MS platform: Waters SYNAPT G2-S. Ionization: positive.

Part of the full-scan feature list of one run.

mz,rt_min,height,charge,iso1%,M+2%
816.640,13.63,1.5e4,1,48,-
550.420,13.63,8.2e3,-,-,-
413.266,13.68,1.3e5,1,23,4
758.221,13.68,8.6e4,1,74,56
429.240,13.68,5.8e4,1,25,10
149.024,13.68,4.8e4,1,9,-
578.659,13.68,4.3e4,1,42,-
113.133,13.68,1.3e4,-,-,-
312.326,13.68,1.3e4,-,-,-
391.285,13.68,1.2e4,1,30,-
772.613,13.68,1.2e4,1,49,-
728.592,13.68,1.1e4,1,45,-
368.425,13.68,1.0e4,-,-,-
393.299,13.68,9.9e3,-,-,-
167.034,13.68,9.1e3,-,-,-
491.455,13.68,8.7e3,-,-,-
279.159,13.68,8.4e3,-,-,-
794.710,13.68,8.1e3,-,-,-
433.331,13.68,7.4e3,-,-,-
217.018,13.73,3.5e4,-,-,-
591.495,13.73,3.0e4,1,39,-
767.599,13.73,2.4e4,1,51,-
419.315,13.73,2.4e4,1,30,-
607.466,13.73,1.6e4,1,46,-
684.572,13.73,1.3e4,1,44,-
71.086,13.73,8.3e3,-,-,-
455.337,13.73,7.6e3,-,-,-
338.342,13.78,4.2e5,1,21,3
441.298,13.78,1.2e5,1,27,5
457.272,13.78,5.6e4,1,26,14
321.315,13.78,2.8e4,1,25,-
127.148,13.78,2.3e4,-,-,-
275.164,13.78,1.8e4,-,-,-
783.573,13.78,1.2e4,1,54,-
617.511,13.83,3.8e4,1,42,-
455.313,13.83,2.5e4,1,28,-
633.488,13.83,2.1e4,1,39,-
471.287,13.83,1.3e4,1,30,-
689.530,13.83,1.2e4,1,49,-
494.566,13.83,9.9e3,-,-,-
